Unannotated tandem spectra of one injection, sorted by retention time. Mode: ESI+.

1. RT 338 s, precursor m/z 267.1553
(109.099 0.14) (113.096 0.08) (129.052 0.14) (164.146 0.10) (167.108 0.12) (177.163 0.13) (179.136 0.12) (191.063 0.13) (221.168 0.13) (230.187 0.13) (231.184 0.08) (248.244 0.08) (249.136 0.14) (249.182 0.16) (251.158 0.09) (251.197 0.26) (265.240 0.11) (267.154 1.00)

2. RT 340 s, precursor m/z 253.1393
(93.067 0.05) (113.092 0.04) (123.081 0.05) (139.108 0.05) (143.147 0.05) (161.123 0.04) (167.093 0.04) (171.130 0.05) (177.161 0.06) (217.191 0.06) (219.120 0.04) (219.201 0.11) (235.141 0.04) (235.183 0.06) (235.207 0.07) (237.182 0.05) (237.222 0.15) (253.139 1.00)

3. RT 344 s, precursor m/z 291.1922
(95.076 0.08) (176.047 0.12) (177.125 0.08) (193.123 0.48) (195.215 0.05) (215.054 0.13) (231.178 0.10) (235.203 0.05) (255.169 0.10) (255.219 0.12) (275.089 0.10) (281.067 0.14) (283.029 0.09) (289.095 0.07) (289.140 0.11) (291.193 1.00)

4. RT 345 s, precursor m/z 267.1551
(97.103 0.05) (139.079 0.06) (149.118 0.05) (150.136 0.05) (155.113 0.04) (167.025 0.06) (169.127 0.06) (185.049 0.08) (207.040 0.06) (221.068 0.09) (233.194 0.06) (233.231 0.04) (249.101 0.04) (249.152 0.07) (249.208 0.04) (250.150 0.05) (251.205 0.05) (267.157 1.00)

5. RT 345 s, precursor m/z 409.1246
(93.067 0.19) (113.101 0.22) (117.081 0.18) (133.102 0.27) (145.111 0.25) (155.107 0.19) (185.081 0.20) (205.124 0.30) (277.212 0.30) (295.202 0.19) (295.228 0.50) (353.163 0.20) (390.253 0.18) (391.137 0.19) (407.131 0.20) (407.246 0.57) (407.320 0.21) (409.126 1.00)

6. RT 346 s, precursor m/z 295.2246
(107.085 0.28) (113.102 0.16) (126.100 0.15) (153.158 0.17) (175.157 0.14) (177.152 0.16) (179.148 0.14) (195.136 0.31) (198.020 0.21) (215.020 0.15) (249.207 0.16) (259.207 0.15) (266.224 0.15) (277.221 0.18) (279.199 0.19) (279.236 0.54) (293.213 0.81) (295.222 1.00)

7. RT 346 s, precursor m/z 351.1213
(97.103 0.33) (123.002 0.35) (165.867 0.23) (167.066 0.37) (181.150 0.25) (203.141 0.27) (217.153 0.36) (231.137 0.35) (264.130 0.30) (299.241 0.34) (309.140 0.24) (310.155 0.28) (328.172 0.39) (333.242 0.28) (335.249 0.30) (349.147 0.48) (349.185 1.00) (349.222 0.28)

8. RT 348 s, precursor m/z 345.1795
(105.030 0.03) (106.037 0.06) (163.038 0.03) (163.076 0.39) (164.075 0.10) (169.085 0.03) (171.064 0.02) (193.190 0.02) (209.147 0.02) (233.055 0.04) (239.985 0.03) (279.191 0.02) (289.119 0.14) (290.130 0.03) (307.266 0.04) (343.198 0.04) (343.253 0.03) (345.175 1.00)

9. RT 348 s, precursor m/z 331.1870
(105.002 0.08) (105.025 0.06) (121.094 0.06) (149.010 0.08) (149.036 0.11) (149.060 1.00) (150.062 0.05) (163.061 0.07) (163.081 0.10) (183.087 0.07) (189.054 0.07) (191.125 0.05) (229.068 0.05) (237.230 0.06) (255.210 0.08) (284.255 0.06) (295.223 0.09) (329.180 0.07)

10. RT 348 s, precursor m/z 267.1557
(98.973 0.30) (119.086 0.47) (137.006 0.46) (153.079 0.57) (197.010 0.50) (231.136 1.00) (231.214 0.51) (233.193 0.38) (249.137 0.43) (251.110 0.46) (251.169 0.53) (251.190 0.60) (251.216 0.36) (265.243 0.76)

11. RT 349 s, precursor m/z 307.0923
(100.047 0.03) (105.027 0.04) (123.077 0.02) (163.019 0.02) (163.035 0.02) (163.073 0.12) (164.062 0.02) (165.086 0.05) (187.152 0.02) (193.108 0.03) (207.134 0.02) (209.115 0.02) (235.133 0.02) (289.170 0.02) (291.185 0.08) (291.209 0.07) (305.141 0.02) (307.089 1.00)

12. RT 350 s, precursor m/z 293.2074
(119.077 0.06) (137.140 0.13) (153.019 0.14) (155.108 0.10) (161.133 0.08) (175.077 0.07) (179.106 0.10) (181.131 0.13) (193.111 0.08) (195.115 0.07) (229.183 0.09) (259.195 0.09) (275.181 0.21) (275.201 0.16) (276.208 0.06) (277.204 0.11) (291.183 0.13) (293.204 1.00)

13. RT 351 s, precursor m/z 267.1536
(121.069 0.07) (121.099 0.08) (147.120 0.10) (167.101 0.13) (182.109 0.11) (191.104 0.09) (205.200 0.23) (208.183 0.15) (211.041 0.08) (211.112 0.11) (223.203 0.14) (233.212 0.11) (249.201 0.06) (250.169 0.08) (251.052 0.13) (265.144 0.10) (265.165 0.06) (267.157 1.00)

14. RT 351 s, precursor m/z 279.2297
(95.084 0.48) (123.081 0.17) (123.106 0.17) (123.117 0.15) (151.115 0.21) (155.016 0.21) (155.105 0.15) (163.114 0.17) (165.164 0.16) (181.110 0.16) (192.080 0.16) (224.107 0.16) (224.124 0.19) (233.082 0.18) (245.218 0.16) (251.065 0.18) (261.198 0.21) (279.227 1.00)

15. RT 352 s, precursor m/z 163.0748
(105.032 0.27) (145.106 0.07) (163.072 1.00)

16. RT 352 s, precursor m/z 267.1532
(81.070 0.60) (95.077 0.91) (97.096 0.43) (99.084 0.72) (107.086 0.59) (121.108 0.56) (133.057 0.79) (142.975 0.77) (165.057 0.79) (207.190 0.52) (209.235 0.41) (211.129 0.77) (215.023 0.59) (221.987 0.88) (231.214 0.41) (249.129 0.48) (249.215 1.00) (251.189 0.95)

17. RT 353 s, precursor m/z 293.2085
(93.059 0.03) (97.094 0.03) (107.081 0.02) (109.104 0.03) (120.032 0.03) (135.079 0.04) (135.116 0.03) (161.138 0.02) (177.161 0.03) (179.127 0.05) (182.051 0.03) (195.119 0.04) (248.173 0.02) (254.071 0.02) (273.265 0.03) (275.211 0.04) (277.217 0.04) (293.207 1.00)

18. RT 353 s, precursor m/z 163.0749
(105.033 1.00) (163.076 0.91)

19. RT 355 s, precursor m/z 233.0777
(99.078 0.06) (105.035 0.21) (144.953 0.02) (160.972 0.06) (179.000 0.10) (197.012 0.08) (209.068 0.03) (214.994 0.11) (215.021 0.18) (216.007 0.03) (220.041 0.01) (233.074 1.00)

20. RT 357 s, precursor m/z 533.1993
(105.033 0.52) (160.986 0.24) (163.074 0.54) (213.108 0.48) (227.110 0.25) (227.129 0.22) (343.209 0.80) (357.227 0.62) (362.126 0.81) (370.195 0.22) (371.230 0.28) (399.100 0.22) (503.139 1.00) (504.142 0.33) (504.176 0.22) (513.316 0.60) (531.272 0.33) (531.330 0.57)

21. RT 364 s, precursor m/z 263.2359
(95.088 0.52) (109.071 0.23) (109.102 1.00) (135.116 0.46) (162.139 0.50) (168.089 0.36) (206.205 0.24) (218.200 0.53) (231.047 0.14) (245.190 0.31) (245.216 0.57) (245.239 0.40) (247.236 0.44)

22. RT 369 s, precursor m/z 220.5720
(105.004 0.16) (105.036 0.52) (163.069 1.00) (164.074 0.22) (197.012 0.10) (203.142 0.04) (208.862 0.04)

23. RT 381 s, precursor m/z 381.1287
(80.946 0.16) (120.138 0.15) (128.150 0.12) (195.121 0.21) (197.166 0.19) (199.087 0.13) (261.100 0.98) (299.212 0.17) (309.171 0.15) (321.126 0.15) (341.219 0.12) (342.198 0.12) (363.265 0.17) (363.302 0.22) (363.332 0.14) (379.148 1.00) (379.234 0.15) (381.124 0.76)

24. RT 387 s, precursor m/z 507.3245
(107.071 0.04) (147.067 0.05) (177.115 0.05) (184.060 0.03) (191.108 0.05) (195.072 0.06) (209.078 0.05) (221.140 0.07) (233.076 0.05) (269.239 0.05) (315.247 0.04) (315.295 0.05) (327.177 0.05) (327.201 0.05) (343.164 0.04) (471.265 0.04) (505.317 0.05) (507.327 1.00)

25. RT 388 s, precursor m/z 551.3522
(127.146 0.31) (131.068 0.21) (133.074 0.31) (161.099 0.21) (177.097 0.24) (183.205 0.22) (210.058 0.26) (211.138 0.27) (221.120 0.22) (245.139 0.21) (269.241 0.23) (283.169 0.24) (315.286 0.26) (337.103 0.32) (338.094 0.22) (371.224 0.32) (549.250 0.36) (549.329 1.00)

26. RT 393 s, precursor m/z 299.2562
(91.053 0.09) (112.127 0.10) (113.100 0.09) (123.101 0.09) (137.099 0.09) (141.059 0.09) (145.109 0.09) (153.149 0.12) (153.163 0.09) (154.110 0.10) (165.123 0.12) (221.222 0.09) (245.222 0.11) (263.244 0.25) (279.229 0.24) (280.247 0.10) (282.252 0.09) (299.254 1.00)

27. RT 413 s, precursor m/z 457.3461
(173.075 0.03) (179.073 0.02) (187.157 0.03) (191.161 0.03) (207.173 0.09) (208.168 0.03) (215.142 0.02) (219.181 0.02) (228.018 0.03) (229.157 0.04) (233.134 0.05) (252.134 0.02) (326.128 0.02) (329.245 0.03) (349.273 0.03) (437.326 0.08) (455.352 0.15) (457.349 1.00)

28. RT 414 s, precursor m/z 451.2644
(89.051 0.04) (95.087 0.05) (159.082 0.04) (174.046 0.05) (177.170 0.04) (189.158 0.05) (201.149 0.04) (230.145 0.04) (239.140 0.05) (291.268 0.06) (307.265 0.04) (322.194 0.04) (412.363 0.04) (435.308 0.06) (436.392 0.04) (449.249 0.05) (449.311 0.09) (451.264 1.00)

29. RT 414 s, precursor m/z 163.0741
(105.035 0.58) (106.039 0.09) (163.072 1.00)

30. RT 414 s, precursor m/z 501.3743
(105.036 0.03) (117.085 0.04) (175.098 0.04) (175.137 0.04) (179.113 0.04) (213.149 0.03) (220.104 0.04) (261.105 0.04) (268.121 0.03) (309.160 0.04) (357.173 0.05) (443.211 0.03) (481.338 0.03) (498.270 0.06) (499.176 0.06) (499.265 0.05) (499.356 0.07) (501.370 1.00)

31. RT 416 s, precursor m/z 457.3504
(125.132 0.03) (126.085 0.03) (163.077 0.03) (175.094 0.04) (181.095 0.03) (201.133 0.03) (236.185 0.03) (253.167 0.04) (271.081 0.04) (293.277 0.03) (309.134 0.03) (340.257 0.04) (341.271 0.03) (419.295 0.03) (441.394 0.03) (455.276 0.05) (455.342 0.05) (457.348 1.00)

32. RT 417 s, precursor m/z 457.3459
(111.116 0.04) (127.073 0.04) (147.114 0.06) (175.101 0.03) (179.073 0.03) (211.185 0.05) (211.205 0.16) (212.202 0.03) (213.070 0.04) (218.170 0.03) (229.155 0.03) (229.228 0.03) (275.274 0.04) (327.168 0.03) (413.305 0.03) (439.307 0.04) (455.322 0.06) (457.345 1.00)

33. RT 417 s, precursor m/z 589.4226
(89.044 0.03) (111.113 0.03) (127.153 0.04) (165.129 0.03) (175.103 0.03) (185.189 0.03) (267.151 0.02) (295.198 0.02) (337.108 0.05) (377.170 0.04) (379.068 0.03) (411.360 0.03) (412.366 0.03) (449.342 0.03) (483.348 0.02) (515.386 0.02) (587.359 0.05) (589.422 1.00)

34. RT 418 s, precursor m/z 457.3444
(81.070 0.02) (85.097 0.02) (94.045 0.02) (107.087 0.03) (123.123 0.02) (159.074 0.02) (165.132 0.02) (211.215 0.04) (213.118 0.02) (230.211 0.03) (285.097 0.02) (301.188 0.02) (389.174 0.03) (397.296 0.02) (439.316 0.03) (443.325 0.02) (455.327 0.04) (457.350 1.00)

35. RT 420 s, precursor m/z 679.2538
(337.105 0.61) (338.109 0.09) (365.135 1.00) (366.138 0.20) (367.143 0.04) (677.484 0.81)

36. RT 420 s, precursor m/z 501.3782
(115.080 0.03) (117.097 0.03) (139.043 0.03) (165.107 0.04) (167.121 0.04) (173.120 0.04) (188.119 0.03) (255.317 0.04) (261.109 0.03) (273.155 0.03) (355.294 0.04) (405.181 0.03) (441.313 0.03) (443.246 0.03) (484.276 0.03) (499.239 0.03) (499.265 0.04) (501.378 1.00)

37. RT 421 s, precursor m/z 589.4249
(108.051 0.03) (175.096 0.02) (221.132 0.02) (226.203 0.02) (233.120 0.02) (245.121 0.02) (251.105 0.02) (289.242 0.02) (337.060 0.02) (337.111 0.03) (365.133 0.02) (409.262 0.02) (409.353 0.12) (410.359 0.04) (411.370 0.02) (421.284 0.02) (587.378 0.06) (589.428 1.00)

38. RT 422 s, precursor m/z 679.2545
(337.049 0.06) (337.105 0.68) (338.110 0.11) (351.270 0.04) (365.136 1.00) (366.079 0.04) (366.137 0.27) (367.143 0.04) (677.476 0.16)

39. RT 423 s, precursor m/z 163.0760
(105.011 0.08) (105.029 0.22) (163.078 1.00)

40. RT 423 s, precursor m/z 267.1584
(131.112 0.07) (181.126 0.11) (190.115 0.07) (197.134 0.05) (207.188 0.05) (217.078 0.06) (249.153 0.07) (250.162 0.07) (251.231 0.03) (265.127 0.06) (267.155 1.00)

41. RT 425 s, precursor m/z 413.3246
(106.044 0.02) (109.054 0.02) (137.136 0.02) (177.097 0.02) (193.192 0.02) (207.101 0.02) (207.186 0.02) (213.162 0.02) (240.122 0.02) (247.231 0.02) (271.213 0.03) (282.157 0.02) (295.266 0.02) (379.320 0.02) (411.211 0.02) (411.307 0.14) (411.365 0.12) (413.326 1.00)

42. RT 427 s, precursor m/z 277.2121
(114.138 0.03) (148.998 0.07) (149.080 0.07) (152.063 0.05) (235.103 0.06) (241.153 0.05) (274.774 0.02) (277.212 1.00)

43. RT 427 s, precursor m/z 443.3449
(95.087 0.06) (108.082 0.07) (127.117 0.05) (149.052 0.06) (173.096 0.06) (173.130 0.07) (191.119 0.06) (197.118 0.06) (231.141 0.05) (276.161 0.06) (285.185 0.05) (319.217 0.07) (343.286 0.07) (425.338 0.07) (427.352 0.06) (441.249 0.06) (441.314 0.08) (443.344 1.00)

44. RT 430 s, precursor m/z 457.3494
(161.124 0.07) (168.079 0.07) (173.129 0.08) (209.140 0.08) (217.124 0.08) (245.157 0.10) (263.242 0.07) (285.118 0.08) (316.209 0.07) (320.229 0.07) (325.279 0.08) (369.191 0.07) (398.056 0.07) (409.336 0.06) (421.350 0.11) (439.363 0.09) (455.343 0.16) (457.345 1.00)

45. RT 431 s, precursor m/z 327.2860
(98.109 0.09) (110.103 0.08) (111.122 0.09) (175.163 0.10) (179.144 0.07) (179.179 0.11) (195.148 0.08) (207.186 0.10) (249.224 0.07) (273.259 0.19) (291.106 0.07) (291.242 0.08) (292.276 0.13) (309.289 0.07) (325.192 1.00) (325.269 0.19) (325.302 0.09) (327.288 0.44)

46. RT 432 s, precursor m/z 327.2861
(95.082 0.08) (109.081 0.07) (111.119 0.10) (115.074 0.11) (121.101 0.08) (139.147 0.07) (171.144 0.07) (179.158 0.06) (195.210 0.08) (197.010 0.08) (211.127 0.07) (215.056 0.06) (222.106 0.10) (227.202 0.06) (274.261 0.08) (325.142 0.07) (325.200 1.00) (327.284 0.34)

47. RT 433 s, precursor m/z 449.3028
(121.097 0.07) (123.121 0.11) (155.096 0.07) (183.080 0.07) (187.147 0.07) (195.083 0.08) (203.095 0.08) (249.144 0.08) (259.021 0.07) (291.276 0.08) (366.134 0.08) (387.319 0.11) (415.373 0.11) (433.278 0.07) (433.316 0.09) (447.312 0.18) (447.386 0.13) (449.304 1.00)

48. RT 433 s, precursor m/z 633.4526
(81.054 0.02) (109.095 0.02) (295.231 0.02) (307.262 0.03) (322.258 0.02) (334.189 0.02) (335.183 0.02) (337.063 0.02) (337.107 0.06) (365.133 0.03) (396.365 0.02) (418.199 0.02) (445.275 0.02) (505.236 0.02) (631.292 0.04) (631.366 0.06) (631.421 0.12) (633.455 1.00)

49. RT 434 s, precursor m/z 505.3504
(91.053 0.09) (181.096 0.08) (186.084 0.07) (192.037 0.07) (202.162 0.06) (210.117 0.07) (243.113 0.07) (307.248 0.08) (310.082 0.11) (322.108 0.07) (399.317 0.10) (459.328 0.07) (463.317 0.07) (502.387 0.15) (503.233 0.07) (503.326 0.15) (503.384 0.11) (505.348 1.00)

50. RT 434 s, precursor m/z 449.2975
(115.076 0.20) (161.094 0.19) (165.087 0.27) (179.118 0.18) (203.137 0.22) (235.089 0.20) (239.154 0.26) (245.142 0.23) (259.208 0.19) (285.177 0.19) (292.198 0.18) (295.239 0.18) (321.248 0.27) (393.326 0.21) (431.384 0.20) (446.260 0.23) (447.318 0.58) (449.300 1.00)

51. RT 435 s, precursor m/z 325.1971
(98.105 0.08) (109.100 0.11) (115.074 0.10) (121.096 0.09) (125.128 0.10) (139.140 0.08) (149.133 0.09) (163.148 0.09) (205.194 0.09) (219.214 0.08) (248.201 0.09) (269.229 0.07) (273.271 0.07) (284.267 0.07) (289.286 0.15) (307.272 0.12) (308.302 0.08) (325.197 1.00)

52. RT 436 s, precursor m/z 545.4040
(125.095 0.01) (133.084 0.01) (163.067 0.01) (185.118 0.02) (203.179 0.02) (271.196 0.01) (336.825 0.01) (337.103 0.13) (338.099 0.02) (391.255 0.02) (400.328 0.02) (405.296 0.02) (483.331 0.01) (514.780 0.01) (526.468 0.01) (542.350 0.01) (543.369 0.05) (545.401 1.00)

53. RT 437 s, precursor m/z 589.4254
(165.120 0.06) (171.116 0.09) (235.217 0.07) (249.178 0.07) (261.114 0.13) (279.130 0.08) (279.197 0.06) (317.175 0.25) (337.105 0.07) (377.269 0.07) (383.347 0.07) (389.166 0.07) (411.347 0.36) (486.250 0.07) (533.357 0.06) (587.280 0.12) (587.354 0.22) (589.422 1.00)

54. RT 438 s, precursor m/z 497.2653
(93.074 0.19) (138.096 0.18) (143.091 0.17) (184.094 0.20) (195.217 0.21) (223.129 0.24) (239.137 0.21) (241.195 0.27) (365.182 0.18) (385.155 0.32) (441.184 0.60) (441.215 0.46) (459.363 0.18) (479.387 0.42) (480.389 0.35) (495.179 0.42) (495.260 1.00) (495.339 0.31)

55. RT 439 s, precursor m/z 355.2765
(99.068 0.92) (111.065 0.75) (197.152 0.49) (197.200 0.52) (198.091 0.69) (233.197 0.59) (233.228 0.96) (269.242 0.66) (310.311 0.64) (313.196 0.66) (318.294 0.56) (319.302 1.00) (331.300 0.91) (333.294 0.55) (335.295 0.81) (336.299 0.56) (353.232 0.62) (353.307 0.64)

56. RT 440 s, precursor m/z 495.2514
(101.056 0.17) (167.155 0.15) (215.178 0.16) (251.017 0.17) (266.271 0.15) (268.010 0.18) (291.230 0.19) (329.088 0.15) (349.238 0.15) (365.189 0.15) (393.184 0.15) (401.343 0.15) (441.205 0.20) (457.346 0.21) (458.341 0.15) (479.389 0.34) (493.342 0.31) (495.257 1.00)

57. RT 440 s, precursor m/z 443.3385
(122.106 0.13) (171.096 0.14) (171.123 0.13) (177.152 0.14) (179.076 0.16) (213.105 0.11) (240.150 0.12) (273.179 0.14) (315.097 0.19) (389.178 0.20) (407.309 0.12) (423.348 0.14) (425.260 0.15) (427.311 0.18) (427.358 0.13) (441.268 0.27) (441.325 0.49) (443.339 1.00)

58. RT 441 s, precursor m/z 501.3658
(95.093 0.16) (149.089 0.12) (161.128 0.14) (216.094 0.13) (222.162 0.20) (227.129 0.12) (279.156 0.16) (287.195 0.13) (290.177 0.14) (293.209 0.14) (311.261 0.13) (349.179 0.13) (463.352 0.18) (470.281 0.12) (498.255 0.27) (498.284 0.22) (499.242 0.12) (501.372 1.00)

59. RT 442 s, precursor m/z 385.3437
(95.083 0.15) (109.093 0.17) (144.070 0.17) (161.126 0.14) (173.131 0.22) (189.166 0.17) (197.131 0.20) (201.166 0.21) (209.120 0.17) (231.014 0.14) (259.239 0.17) (273.192 0.14) (315.319 0.15) (367.330 0.45) (368.276 0.16) (383.273 0.39) (383.326 0.20) (385.348 1.00)

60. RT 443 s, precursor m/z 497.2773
(95.049 0.07) (149.061 0.06) (162.139 0.07) (189.166 0.06) (213.145 0.08) (220.211 0.06) (227.122 0.07) (247.167 0.10) (249.179 0.07) (261.108 0.09) (277.212 0.12) (278.166 0.06) (295.222 0.12) (313.236 0.08) (385.152 0.06) (495.259 0.09) (495.373 0.09) (497.275 1.00)

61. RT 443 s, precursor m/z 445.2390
(125.058 0.14) (159.132 0.18) (179.069 0.17) (231.100 0.15) (234.177 0.13) (259.011 0.14) (259.043 0.17) (265.227 0.13) (329.287 0.13) (344.242 0.12) (389.171 0.11) (411.294 0.12) (411.366 0.14) (425.338 0.12) (442.337 0.12) (443.278 0.34) (443.337 0.65) (445.242 1.00)

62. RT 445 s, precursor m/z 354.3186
(109.096 0.56) (139.110 0.99) (143.088 0.79) (149.064 0.85) (154.100 0.57) (183.151 0.61) (191.177 0.56) (199.124 0.53) (212.195 0.56) (217.195 0.56) (261.188 0.72) (277.211 0.93) (313.294 0.79) (331.251 0.51) (331.272 0.45) (331.310 0.80) (335.285 0.88) (349.292 1.00)

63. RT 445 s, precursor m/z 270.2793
(93.066 0.09) (99.109 0.07) (102.075 0.07) (102.093 0.06) (144.140 0.06) (167.040 0.06) (233.146 0.04) (234.162 0.06) (270.280 1.00)

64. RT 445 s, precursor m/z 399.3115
(111.069 0.43) (133.112 1.00) (184.072 0.48) (187.133 0.53) (190.161 0.64) (253.080 0.49) (284.973 0.52) (293.250 0.65) (299.139 0.41) (302.203 0.41) (355.387 0.48) (361.246 0.42) (379.333 0.51) (381.362 0.57) (382.339 0.77) (383.286 0.49) (397.309 0.87) (397.382 0.71)

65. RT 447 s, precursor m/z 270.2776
(111.095 0.15) (113.098 0.10) (129.117 0.21) (157.128 0.14) (158.153 0.13) (171.059 0.20) (173.111 0.12) (177.114 0.19) (211.201 0.18) (214.182 0.22) (214.219 0.16) (225.218 0.14) (229.211 0.04) (233.212 0.08) (251.218 0.21) (253.141 0.04) (270.277 1.00)

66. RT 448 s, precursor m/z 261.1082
(139.067 1.00) (143.108 0.90) (258.926 0.35)

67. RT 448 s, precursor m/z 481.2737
(95.074 0.09) (97.105 0.09) (143.060 0.09) (191.070 0.09) (237.104 0.09) (257.124 0.09) (271.275 0.08) (424.196 0.10) (443.285 0.13) (444.280 0.09) (447.334 0.08) (451.908 0.09) (461.347 0.10) (466.412 0.10) (478.374 0.10) (479.259 1.00) (479.339 0.23) (481.267 0.92)

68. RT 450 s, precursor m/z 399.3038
(97.058 1.00) (109.104 0.43) (115.038 0.44) (123.120 0.44) (125.053 0.55) (143.065 0.87) (177.091 0.34) (200.108 0.49) (214.166 0.32) (239.230 0.64) (259.173 0.37) (275.267 0.46) (321.225 0.39) (323.272 0.38) (381.304 0.60) (381.330 0.60) (382.376 0.60) (397.251 0.60)

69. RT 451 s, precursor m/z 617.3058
(167.072 0.05) (260.035 0.04) (269.134 0.15) (275.028 0.05) (315.091 0.12) (317.150 0.04) (333.101 0.04) (337.094 0.05) (351.141 0.07) (389.179 0.08) (411.332 0.04) (488.182 0.05) (556.408 0.05) (561.235 0.06) (614.384 0.05) (615.396 0.10) (615.419 0.09) (617.307 1.00)

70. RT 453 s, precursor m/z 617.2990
(177.023 0.05) (179.066 0.06) (259.030 0.11) (269.122 0.07) (274.967 0.05) (315.089 0.18) (316.103 0.04) (351.151 0.05) (389.181 0.07) (543.166 0.05) (543.223 0.06) (561.210 0.06) (561.244 0.09) (614.440 0.04) (615.326 0.06) (615.377 0.06) (615.415 0.05) (617.307 1.00)

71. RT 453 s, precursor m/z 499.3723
(119.083 0.32) (137.117 0.18) (161.127 0.23) (175.145 0.37) (183.141 0.28) (189.164 0.51) (190.165 0.27) (191.182 0.51) (201.145 0.24) (243.206 0.21) (245.151 0.20) (249.145 0.18) (249.186 0.20) (257.228 0.27) (297.216 0.20) (440.364 0.21) (497.384 0.38) (499.366 1.00)

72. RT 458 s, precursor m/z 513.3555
(191.177 0.70) (193.123 0.33) (231.144 0.30) (237.153 0.32) (239.216 0.29) (239.239 1.00) (245.144 0.29) (257.249 0.67) (435.322 0.39) (453.327 0.74) (454.341 0.38) (495.330 0.30) (497.353 0.28) (510.303 0.43) (510.336 0.33) (511.296 0.44) (511.365 0.70) (513.351 0.80)

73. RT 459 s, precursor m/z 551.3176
(91.053 0.04) (139.077 0.04) (203.102 0.05) (209.118 0.04) (266.983 0.04) (291.147 0.04) (299.259 0.04) (311.182 0.05) (338.118 0.07) (355.039 0.04) (411.313 0.04) (449.247 0.06) (477.251 0.09) (536.405 0.04) (548.348 0.04) (549.320 0.12) (549.398 0.06) (551.313 1.00)

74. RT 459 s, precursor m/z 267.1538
(85.102 0.05) (139.151 0.07) (233.237 0.09) (249.119 0.06) (249.150 0.24) (251.227 0.08) (267.157 1.00)

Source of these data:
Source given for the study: environmental samples
Mass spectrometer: maXis
Study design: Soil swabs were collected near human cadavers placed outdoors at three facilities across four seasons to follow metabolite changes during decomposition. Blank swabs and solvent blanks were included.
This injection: setting: temperate forest facility; method: reverse phase C18, positive ESI, maXis II; material: soil swab near human cadaver; treatment: cadaver decomposition
Title: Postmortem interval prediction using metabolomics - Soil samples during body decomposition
